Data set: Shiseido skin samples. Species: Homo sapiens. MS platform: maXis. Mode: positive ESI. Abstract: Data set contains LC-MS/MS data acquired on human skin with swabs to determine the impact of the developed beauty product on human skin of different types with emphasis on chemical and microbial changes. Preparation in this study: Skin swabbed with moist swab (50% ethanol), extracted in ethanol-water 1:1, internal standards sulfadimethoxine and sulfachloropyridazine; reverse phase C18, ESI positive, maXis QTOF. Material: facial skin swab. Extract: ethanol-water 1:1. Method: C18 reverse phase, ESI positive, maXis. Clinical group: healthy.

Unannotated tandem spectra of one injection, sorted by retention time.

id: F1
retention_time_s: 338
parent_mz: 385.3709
|Ion m/z|RA|
|-----|-----|
|125.0923|1411|
|135.1263|271|
|176.0651|313|
|249.9516|812|
|255.0852|1325|
|278.0840|926|
|284.8043|926|
|288.9112|912|
|294.2839|1054|
|298.1417|954|
|309.1657|1168|
|312.2902|10000|
|313.2968|4801|
|315.0670|1610|
|320.8794|1296|
|326.2101|299|
|327.2051|470|
|335.8626|983|
|344.1995|1140|
|368.1631|613|
|368.8801|1111|
|368.9144|1097|
//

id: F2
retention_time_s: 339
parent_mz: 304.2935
|Ion m/z|RA|
|-----|-----|
|91.0536|627|
|92.0597|123|
|124.1232|137|
|159.1143|106|
|177.9458|121|
|189.1204|90|
|196.0828|121|
|197.0480|90|
|211.0600|147|
|212.2348|994|
|213.1451|59|
|213.2421|218|
|214.1077|131|
|218.0128|77|
|257.0338|112|
|285.2987|67|
|294.1636|101|
|298.0703|86|
|302.2998|113|
|304.2980|10000|
//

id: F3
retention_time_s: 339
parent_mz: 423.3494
|Ion m/z|RA|
|-----|-----|
|125.0265|495|
|125.1075|551|
|202.1038|367|
|205.1401|469|
|247.0518|219|
|247.0855|515|
|275.9243|255|
|280.9750|357|
|306.2173|276|
|319.8535|765|
|320.2917|10000|
|321.2998|1694|
|322.3008|270|
|329.8828|454|
|356.9004|209|
|357.2356|699|
|368.1945|362|
|405.1647|332|
|405.2891|265|
|407.1520|270|
|408.3097|296|
|409.8808|367|
|421.0043|449|
//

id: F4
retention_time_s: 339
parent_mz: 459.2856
|Ion m/z|RA|
|-----|-----|
|89.0618|5032|
|102.1006|5580|
|109.1014|7276|
|117.0915|5759|
|117.1495|5458|
|119.0834|4668|
|133.0841|10000|
|161.1108|8003|
|161.1356|5274|
|175.0907|8851|
|177.1068|8246|
|186.0974|8003|
|191.1256|7213|
|205.1329|4547|
|206.1486|4486|
|209.1379|7576|
|210.1376|8609|
|255.2111|4365|
|282.2822|4971|
|285.1805|7397|
|302.1642|4426|
|319.1422|4365|
|327.2350|4668|
|333.1546|4486|
|354.8443|6549|
|361.2253|4486|
|370.3794|7092|
|389.1711|7092|
|405.2290|4426|
|410.7093|5701|
|413.2568|6791|
|420.2564|5092|
|420.8287|8061|
|435.2569|5880|
|447.2444|5759|
|457.5121|6849|
//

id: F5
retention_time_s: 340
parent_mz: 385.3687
|Ion m/z|RA|
|-----|-----|
|109.1026|3578|
|119.0995|2310|
|123.1163|1750|
|245.8641|2157|
|249.0819|2841|
|269.9184|2538|
|272.1529|1980|
|303.8334|990|
|311.2496|1624|
|312.2859|10000|
|312.3652|457|
|312.6772|1954|
|313.2891|457|
|325.8746|1599|
|327.8870|1294|
|337.8878|432|
|339.1059|2208|
|350.8627|1168|
|361.2450|1471|
|362.8888|2335|
|365.1570|1801|
|368.8693|4769|
|374.7008|2841|
|383.1814|1320|
|383.3218|2918|
|383.3612|1142|
//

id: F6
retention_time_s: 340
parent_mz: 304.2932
|Ion m/z|RA|
|-----|-----|
|91.0543|7128|
|92.0651|1401|
|212.2375|10000|
|213.2370|950|
|214.2457|509|
|235.0839|647|
|258.1359|754|
|263.1559|734|
|270.9138|764|
|283.1641|813|
|294.0454|490|
|302.1977|490|
//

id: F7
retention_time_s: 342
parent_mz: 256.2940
|Ion m/z|RA|
|-----|-----|
|76.0765|6433|
|227.1976|10000|
|239.1492|8812|
//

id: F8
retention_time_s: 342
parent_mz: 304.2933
|Ion m/z|RA|
|-----|-----|
|91.0532|5270|
|136.1167|1086|
|151.0240|934|
|185.9337|802|
|194.9031|620|
|209.0488|589|
|212.2354|10000|
|213.2358|2387|
|219.1297|457|
|230.7638|396|
|248.0689|650|
|266.9555|629|
|293.1042|873|
//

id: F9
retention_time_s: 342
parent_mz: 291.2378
|Ion m/z|RA|
|-----|-----|
|101.0562|1326|
|109.1057|1533|
|111.1165|1486|
|121.1025|1150|
|141.1009|1390|
|141.1588|671|
|149.1339|1326|
|155.1149|1310|
|202.1006|1214|
|202.9604|2556|
|230.9891|815|
|242.9022|1278|
|248.2396|1981|
|250.9372|815|
|260.9071|1454|
|271.9241|1054|
|273.1696|1102|
|274.2123|1390|
|275.1989|847|
|289.1261|1582|
|291.2421|10000|
//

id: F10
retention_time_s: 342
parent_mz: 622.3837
|Ion m/z|RA|
|-----|-----|
|89.0588|2318|
|101.0568|2228|
|103.0756|1864|
|117.0893|5068|
|133.0884|2910|
|147.1015|4272|
|161.1157|4954|
|175.0591|2136|
|175.1306|5977|
|191.1267|3818|
|213.1058|2749|
|253.1470|2522|
|254.1476|1909|
|315.1964|1978|
|343.2224|2615|
|344.3850|2068|
|352.8665|2455|
|363.8484|2727|
|405.8930|2976|
|434.1098|2295|
|439.2946|2522|
|445.2984|2341|
|466.6926|2932|
|475.2922|2568|
|503.2026|2046|
|533.3403|2363|
|619.9067|10000|
|620.4139|5361|
|620.8105|2181|
|620.8488|2159|
//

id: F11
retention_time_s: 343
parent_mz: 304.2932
|Ion m/z|RA|
|-----|-----|
|91.0531|10000|
|133.0966|3447|
|146.0940|3545|
|191.0443|1068|
|204.0003|3592|
|212.2380|7719|
|213.2378|5000|
|214.8414|2233|
|230.8761|3885|
|249.1848|4127|
|262.2419|3156|
|279.9185|3641|
|281.9294|3885|
|286.9143|3059|
|293.1301|1796|
//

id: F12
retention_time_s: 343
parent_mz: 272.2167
|Ion m/z|RA|
|-----|-----|
|85.1043|751|
|90.0541|10000|
|91.0600|1017|
|95.0822|517|
|109.0993|1484|
|133.0978|884|
|178.8267|375|
|183.1752|1234|
|194.9130|726|
|196.9158|1017|
|214.1250|934|
|218.1977|717|
|221.9220|475|
|223.0692|567|
|253.9398|434|
|254.2107|751|
|261.0326|325|
|267.0029|517|
|272.2194|7656|
//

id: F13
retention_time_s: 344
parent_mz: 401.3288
|Ion m/z|RA|
|-----|-----|
|89.0605|247|
|107.0838|396|
|120.0694|429|
|146.0814|375|
|224.1207|595|
|257.1288|322|
|281.2415|413|
|281.2740|364|
|282.2781|10000|
|283.2795|3484|
|284.2023|386|
|284.2874|922|
|285.2353|204|
|287.0742|407|
|339.2118|402|
|345.0246|407|
|348.9812|322|
|359.2442|289|
|364.3163|407|
|372.8705|311|
|377.3735|396|
|386.9373|332|
|387.3585|471|
|399.3259|568|
|401.3337|4148|
//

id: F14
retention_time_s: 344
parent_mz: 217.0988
|Ion m/z|RA|
|-----|-----|
|191.0586|5070|
|195.1186|10000|
|199.1706|5355|
|205.0393|3944|
//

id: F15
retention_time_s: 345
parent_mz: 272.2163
|Ion m/z|RA|
|-----|-----|
|85.0996|341|
|90.0549|10000|
|91.0566|792|
|95.0832|251|
|177.1607|330|
|183.1698|559|
|216.9336|311|
|224.8925|495|
|227.0606|330|
|233.0598|244|
|243.9176|469|
|249.1430|236|
|270.3184|2495|
//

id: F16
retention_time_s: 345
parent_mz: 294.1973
|Ion m/z|RA|
|-----|-----|
|109.0246|1016|
|116.9609|4219|
|176.0758|5392|
|193.9417|2734|
|218.1982|7266|
|253.0697|4533|
|258.9488|5312|
|264.9072|8517|
|269.9136|10000|
|271.1964|6095|
|272.9225|2422|
|277.2202|6331|
//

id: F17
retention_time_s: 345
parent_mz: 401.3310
|Ion m/z|RA|
|-----|-----|
|98.9564|1010|
|103.0765|549|
|165.1292|786|
|196.0232|935|
|197.0818|723|
|216.8840|1172|
|231.9350|948|
|252.1557|910|
|253.1629|1160|
|268.1571|861|
|270.2175|474|
|277.0702|698|
|282.2796|10000|
|293.1357|898|
|324.1747|449|
|329.0209|1296|
|331.2076|935|
|337.0282|786|
|342.1935|861|
|349.9106|1085|
|355.3315|686|
|356.8782|997|
|358.1677|1421|
|361.8711|1222|
|399.3147|1459|
|399.3469|960|
|399.4012|848|
//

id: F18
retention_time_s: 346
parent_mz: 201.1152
|Ion m/z|RA|
|-----|-----|
|99.0784|952|
|142.0128|1831|
|160.0300|2161|
|178.0356|10000|
|181.1070|3975|
|182.9567|1208|
|183.1741|1337|
|189.9024|201|
|190.1076|623|
|196.0438|1227|
//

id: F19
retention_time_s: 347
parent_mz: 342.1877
|Ion m/z|RA|
|-----|-----|
|240.2310|595|
|252.1623|5644|
|253.1587|813|
|256.2263|1248|
|261.0620|1727|
|267.3122|754|
|270.1712|5167|
|273.8647|2176|
|288.1828|10000|
|289.1803|2481|
|306.1937|1988|
|307.1936|899|
|314.1644|813|
|324.1836|9356|
|324.2657|1088|
|326.1830|885|
|326.2150|1494|
|335.1564|856|
//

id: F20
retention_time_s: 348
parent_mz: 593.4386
|Ion m/z|RA|
|-----|-----|
|103.0750|777|
|142.1603|656|
|147.1018|561|
|176.9931|486|
|191.1318|1149|
|249.1481|493|
|253.0983|419|
|257.1190|554|
|265.1627|453|
|288.1813|594|
|302.1360|405|
|308.2182|10000|
|309.2211|1676|
|311.1209|460|
|321.0344|588|
|342.1937|486|
|344.8717|486|
|349.1220|696|
|379.2704|622|
|384.3597|493|
|391.2246|412|
|397.1949|602|
|430.3292|514|
|437.0356|486|
|454.7718|446|
|463.2831|405|
|473.7551|825|
|513.2512|574|
|519.9772|696|
|527.9792|547|
|536.7380|480|
|538.9760|486|
|542.8397|486|
|554.0540|554|
|591.3326|790|
|591.3889|649|
//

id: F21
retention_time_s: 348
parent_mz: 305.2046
|Ion m/z|RA|
|-----|-----|
|110.9953|8901|
|211.2022|8682|
|217.1032|6703|
|248.9336|6266|
|270.2091|7255|
|279.8851|9453|
|287.1438|10000|
|287.2337|5823|
|305.2076|6156|
//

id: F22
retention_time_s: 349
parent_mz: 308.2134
|Ion m/z|RA|
|-----|-----|
|95.0804|2196|
|192.1374|1799|
|212.9196|1799|
|220.1462|3042|
|251.1849|2460|
|288.1837|2037|
|289.1444|2830|
|299.9015|2063|
|304.7567|291|
|306.3162|847|
|308.2169|10000|
//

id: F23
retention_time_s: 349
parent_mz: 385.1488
|Ion m/z|RA|
|-----|-----|
|134.9957|676|
|173.9959|612|
|213.0948|662|
|215.0506|648|
|219.1640|541|
|225.1481|1246|
|231.1345|570|
|241.1478|1759|
|242.1505|491|
|243.1651|1075|
|255.1052|570|
|259.1598|1025|
|260.1622|648|
|260.9145|741|
|261.1712|2771|
|261.8810|534|
|269.1787|2023|
|270.1882|513|
|287.1918|3162|
|288.1891|1667|
|305.2088|1916|
|305.2578|591|
|307.2084|506|
|312.2886|670|
|324.2121|541|
|327.2593|634|
|328.1659|506|
|349.1357|1717|
|367.1469|10000|
|368.1502|975|
|369.1301|584|
|369.1821|641|
|376.9976|555|
|377.8885|1047|
|379.2118|741|
|383.2095|1012|
//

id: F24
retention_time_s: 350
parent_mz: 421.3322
|Ion m/z|RA|
|-----|-----|
|119.1034|2059|
|126.0561|3642|
|196.9789|645|
|203.0694|1567|
|211.0627|1152|
|222.9683|1091|
|233.1544|953|
|253.1070|1121|
|261.0963|1244|
|263.0122|2059|
|271.0467|1290|
|295.0231|1229|
|296.2920|1951|
|297.3024|922|
|305.0373|1152|
|318.2762|9276|
|319.2736|2196|
|320.2593|1091|
|320.2898|1060|
|321.1793|799|
|355.1434|891|
|356.1532|753|
|362.8626|1275|
|363.3326|10000|
|364.3300|1982|
|374.8552|1213|
|385.3027|1075|
|386.8851|1536|
|387.1596|691|
|390.7838|1060|
|405.1560|8017|
|406.0732|1168|
|406.1544|814|
|412.3324|1598|
|419.1415|1014|
|419.2372|1137|
//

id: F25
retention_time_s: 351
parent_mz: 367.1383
|Ion m/z|RA|
|-----|-----|
|178.9274|1962|
|189.0440|1324|
|190.9518|1560|
|223.1358|1537|
|225.1526|5556|
|241.1469|4822|
|243.1642|2694|
|244.1825|1820|
|259.1508|1537|
|261.1733|9219|
|267.1550|2033|
|269.1721|1655|
|277.1535|1868|
|279.1815|3214|
|281.0433|2388|
|287.1922|10000|
|287.3421|1182|
|288.1925|2033|
|297.7035|1182|
|305.1378|1797|
|305.1930|3049|
|306.2034|2600|
|306.7247|733|
|309.1006|1300|
|314.2613|828|
|319.1046|1868|
|323.2127|1229|
|323.3170|1655|
|341.1760|1938|
|349.1248|3640|
|351.1288|1159|
|355.1506|828|
//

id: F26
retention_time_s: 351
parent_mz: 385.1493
|Ion m/z|RA|
|-----|-----|
|175.0926|611|
|187.1585|653|
|199.1010|1080|
|210.1144|561|
|223.1327|1290|
|225.1555|762|
|243.1524|1038|
|255.1624|737|
|259.1588|1374|
|261.1344|637|
|261.1721|477|
|262.1403|645|
|269.1844|611|
|272.0479|578|
|277.1693|611|
|279.1760|1842|
|287.1891|7184|
|288.1938|1340|
|290.0522|469|
|301.2341|620|
|305.1953|2228|
|306.1984|1315|
|312.2867|678|
|323.2132|996|
|327.3228|528|
|347.8582|662|
|349.0900|628|
|349.1348|1876|
|350.1384|729|
|367.1430|10000|
|367.1985|536|
|368.1501|3483|
|368.8776|955|
|369.1385|1298|
|375.8607|460|
|382.6919|695|
//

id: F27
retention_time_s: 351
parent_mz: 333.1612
|Ion m/z|RA|
|-----|-----|
|137.1272|1102|
|193.0362|971|
|221.0220|880|
|253.2169|10000|
|253.2798|1326|
|253.7287|407|
|254.2122|892|
|322.8752|866|
|324.7134|1116|
|331.1962|2152|
|331.3278|1155|
//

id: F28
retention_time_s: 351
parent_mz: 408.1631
|Ion m/z|RA|
|-----|-----|
|85.1046|2009|
|157.0815|1127|
|175.0292|1765|
|180.9442|1765|
|233.0718|2966|
|241.1426|3652|
|257.1517|1838|
|266.1742|1299|
|270.2357|1544|
|279.1774|956|
|285.1547|956|
|288.1847|1814|
|296.1632|2133|
|303.1570|3652|
|305.1959|3137|
|309.0170|662|
|310.8225|1372|
|321.1731|3945|
|323.2103|1030|
|344.1806|2524|
|345.1926|1177|
|349.1354|1569|
|367.1326|2991|
|367.4232|1054|
|368.1516|5195|
|370.8738|1715|
|383.1215|1691|
|385.0672|2009|
|385.1568|10000|
|386.1602|1666|
|387.1423|1642|
|388.0709|1495|
|389.0038|1127|
|391.4832|1863|
|403.1309|1372|
|405.3911|1838|
//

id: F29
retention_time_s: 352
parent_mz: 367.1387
|Ion m/z|RA|
|-----|-----|
|172.9390|1506|
|181.0122|605|
|187.1109|1328|
|223.0894|901|
|223.1331|830|
|225.1544|807|
|243.1666|1151|
|246.9053|735|
|253.1559|1566|
|259.1600|783|
|261.1308|973|
|261.1711|3535|
|269.0693|807|
|269.1788|830|
|270.1763|854|
|270.9355|1163|
|276.1532|712|
|277.0605|652|
|277.1669|1708|
|279.1777|866|
|280.1855|747|
|285.0802|688|
|287.1908|8374|
|289.2323|1293|
|290.8931|759|
|297.7776|759|
|305.2004|1649|
|306.2382|925|
|312.2418|1317|
|320.2816|688|
|323.2225|1494|
|347.3869|569|
|349.2774|629|
|350.2122|1210|
|365.1396|1353|
|367.1432|10000|
//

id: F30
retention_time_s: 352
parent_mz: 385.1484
|Ion m/z|RA|
|-----|-----|
|137.1170|691|
|174.9560|518|
|194.8988|544|
|223.0619|708|
|225.1480|553|
|229.0690|907|
|231.0543|717|
|242.1456|561|
|243.1583|1450|
|244.1687|1477|
|259.1587|492|
|261.1712|2012|
|266.1299|958|
|269.1804|1312|
|277.1659|837|
|283.0871|691|
|287.1585|570|
|287.1859|2815|
|289.1973|622|
|297.2954|751|
|303.0576|570|
|305.2022|2808|
|306.2051|665|
|313.2968|674|
|323.2054|1071|
|338.3595|889|
|340.6879|760|
|341.3133|916|
|349.1339|2849|
|350.1283|605|
|359.0717|622|
|367.1434|10000|
|367.2822|630|
|367.3387|1019|
|368.1502|1373|
|385.1537|8428|
//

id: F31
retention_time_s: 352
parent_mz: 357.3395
|Ion m/z|RA|
|-----|-----|
|130.0504|713|
|142.9362|621|
|148.0585|1448|
|149.0627|335|
|190.9616|569|
|240.8993|404|
|280.1595|495|
|282.2841|322|
|288.8894|400|
|296.2917|10000|
|297.2948|2178|
|298.3053|739|
|299.0991|252|
|322.8323|335|
|338.9594|443|
|339.2845|287|
|341.2755|426|
|354.1214|261|
|355.1522|1130|
|355.2084|409|
|355.3676|591|
//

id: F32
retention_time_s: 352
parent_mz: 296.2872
|Ion m/z|RA|
|-----|-----|
|177.0547|8002|
|192.0279|10000|
|205.0299|9766|
|216.9720|10000|
|258.9263|7056|
|276.9435|9176|
|277.2191|7763|
|279.2255|5882|
//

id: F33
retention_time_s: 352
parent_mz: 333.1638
|Ion m/z|RA|
|-----|-----|
|173.1269|1649|
|176.0547|1003|
|193.0420|340|
|242.1065|1190|
|253.2144|10000|
|271.0864|1003|
|290.0917|1904|
|302.1766|1327|
|307.2381|986|
|309.0990|1327|
|313.2159|1241|
|313.2679|833|
|331.1757|612|
|331.2092|1105|
|331.3036|1105|
//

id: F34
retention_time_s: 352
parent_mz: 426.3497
|Ion m/z|RA|
|-----|-----|
|95.0814|1921|
|117.0874|2068|
|121.0951|2634|
|125.0951|1773|
|177.1100|2241|
|249.1398|1329|
|269.1090|1773|
|275.0735|1576|
|285.1497|1280|
|291.1837|3005|
|300.0787|2018|
|307.2619|10000|
|341.1237|1994|
|349.8771|1823|
|351.1216|2018|
|352.1415|911|
|353.1014|1650|
|353.3250|1847|
|354.1892|1699|
|354.8804|1478|
|367.1380|1969|
|367.2404|1625|
|375.7878|1280|
|382.8748|1231|
|383.1201|936|
|387.2417|1502|
|390.8342|1748|
|391.2767|1502|
|392.8882|1897|
|405.1615|2535|
|407.3393|1255|
|411.1901|1748|
|420.1922|1527|
|424.1633|2315|
|424.2537|3324|
//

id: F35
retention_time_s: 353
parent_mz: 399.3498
|Ion m/z|RA|
|-----|-----|
|296.2928|10000|
|297.2965|1621|
|298.2970|238|
//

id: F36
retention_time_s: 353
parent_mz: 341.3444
|Ion m/z|RA|
|-----|-----|
|191.1349|211|
|194.9065|487|
|211.1292|437|
|239.2442|234|
|242.9624|331|
|256.2641|404|
|274.8898|409|
|291.8993|510|
|296.2931|10000|
|296.3411|441|
|296.8641|225|
|297.2958|1825|
|298.3039|262|
|299.1331|262|
|303.8868|248|
|338.7028|221|
|339.2777|276|
//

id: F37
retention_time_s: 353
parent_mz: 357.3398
|Ion m/z|RA|
|-----|-----|
|104.0599|421|
|133.0824|479|
|183.0356|289|
|228.2026|421|
|243.0531|303|
|259.0521|284|
|265.0784|303|
|273.8809|357|
|281.1885|323|
|281.8927|396|
|282.2899|509|
|282.8474|499|
|283.2835|323|
|284.2506|274|
|296.2916|10000|
|297.2979|2305|
|320.2158|342|
|347.2278|455|
|355.1513|758|
|355.2144|709|
|357.3442|4541|
//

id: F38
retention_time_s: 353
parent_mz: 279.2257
|Ion m/z|RA|
|-----|-----|
|81.0674|1580|
|95.0857|4091|
|95.1206|1482|
|97.1009|1363|
|99.0889|1620|
|108.0872|2075|
|109.1011|10000|
|123.1123|4722|
|127.0689|1937|
|131.0850|1363|
|137.0893|1739|
|137.1296|4645|
|143.1067|2233|
|145.0989|1937|
|149.0993|1502|
|151.1649|2153|
|155.1057|1383|
|163.1130|1502|
|165.1636|830|
|173.1319|3596|
|175.1493|1166|
|184.0455|1502|
|187.1429|1620|
|195.1394|3004|
|196.1404|1403|
|206.8345|1106|
|209.1506|2549|
|223.1671|3575|
|223.1917|1719|
|224.1720|1324|
|233.2248|1956|
|242.9091|1028|
|243.2243|1363|
|251.0769|1324|
|252.0760|1106|
|268.9458|1383|
//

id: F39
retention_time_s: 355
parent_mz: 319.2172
|Ion m/z|RA|
|-----|-----|
|106.0857|402|
|209.1166|148|
|215.8606|476|
|215.9202|859|
|218.0971|402|
|227.1279|328|
|241.9415|649|
|255.1603|439|
|256.2367|1361|
|266.9188|612|
|267.1583|501|
|274.1825|557|
|279.0299|377|
|299.2570|495|
|301.2112|1392|
|302.0204|346|
|305.7224|458|
|315.0030|223|
|316.8739|130|
|317.2838|1261|
|319.2216|10000|
//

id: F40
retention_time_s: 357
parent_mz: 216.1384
|Ion m/z|RA|
|-----|-----|
|113.9867|3823|
|120.1057|682|
|121.0286|990|
|142.0130|2252|
|144.0290|4097|
|160.0234|2083|
|160.0514|3071|
|162.0396|10000|
|178.0335|2048|
|180.0585|3311|
|216.1382|3379|
//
